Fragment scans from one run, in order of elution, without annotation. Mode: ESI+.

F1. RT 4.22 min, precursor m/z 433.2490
```text
[245.139, 100]
[227.128, 58]
[415.234, 52]
[416.232, 23]
[397.221, 22]
[246.141, 20]
[189.110, 14]
[125.097, 13]
[171.101, 12]
[228.135, 7]
```

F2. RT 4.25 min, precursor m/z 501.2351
```text
[501.232, 100]
[119.085, 9]
[499.263, 9]
[155.073, 8]
[419.457, 8]
[423.245, 8]
[103.076, 8]
[104.065, 8]
[143.109, 8]
[145.066, 8]
```

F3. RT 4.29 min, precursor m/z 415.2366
```text
[415.233, 100]
[227.128, 45]
[171.101, 24]
[189.111, 21]
[397.221, 13]
[125.096, 12]
[413.263, 6]
[398.210, 6]
[413.209, 6]
[399.239, 6]
```

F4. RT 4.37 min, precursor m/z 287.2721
```text
[226.216, 100]
[287.268, 47]
[227.219, 13]
[270.243, 9]
[141.956, 6]
[145.125, 6]
[177.146, 5]
[271.233, 5]
[153.088, 5]
[217.082, 5]
```

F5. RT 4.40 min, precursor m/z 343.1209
```text
[343.118, 100]
[153.017, 15]
[313.070, 8]
[328.086, 8]
[164.080, 6]
[105.034, 5]
[171.029, 5]
[181.012, 4]
[285.079, 4]
[329.102, 4]
```

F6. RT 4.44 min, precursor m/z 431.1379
```text
[431.132, 100]
[287.053, 15]
[341.063, 13]
[357.061, 10]
[329.059, 10]
[284.066, 8]
[340.059, 7]
[401.087, 7]
[397.221, 6]
[416.112, 6]
```

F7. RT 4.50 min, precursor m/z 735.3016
```text
[735.293, 100]
[714.331, 13]
[115.053, 11]
[267.020, 10]
[414.209, 10]
[268.067, 10]
[334.041, 10]
[527.686, 10]
[525.642, 9]
[175.093, 9]
```

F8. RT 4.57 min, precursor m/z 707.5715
```text
[365.276, 100]
[707.569, 80]
[366.281, 26]
[240.233, 24]
[307.268, 19]
[262.213, 16]
[533.404, 11]
[367.285, 10]
[126.052, 9]
[241.237, 8]
```

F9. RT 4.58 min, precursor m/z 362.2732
```text
[307.270, 100]
[240.228, 84]
[262.212, 65]
[242.104, 40]
[327.212, 37]
[157.040, 35]
[199.177, 35]
[95.086, 34]
[107.084, 34]
[297.182, 34]
```

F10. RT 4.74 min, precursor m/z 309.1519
```text
[309.149, 100]
[161.062, 23]
[147.045, 15]
[163.073, 14]
[147.082, 14]
[235.077, 14]
[137.060, 12]
[255.103, 11]
[162.067, 11]
[131.049, 11]
```

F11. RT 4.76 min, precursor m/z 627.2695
```text
[627.262, 100]
[607.276, 4]
[203.045, 4]
[442.256, 4]
[625.376, 4]
[167.117, 4]
[246.141, 3]
[515.968, 3]
[283.152, 3]
[168.106, 3]
```

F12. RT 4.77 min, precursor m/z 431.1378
```text
[431.134, 100]
[329.063, 21]
[341.068, 18]
[287.045, 16]
[371.032, 14]
[340.056, 11]
[310.051, 11]
[165.065, 10]
[345.053, 10]
[211.028, 10]
```

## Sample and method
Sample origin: Homo sapiens
Mass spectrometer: maXis
Material: skin swab
Data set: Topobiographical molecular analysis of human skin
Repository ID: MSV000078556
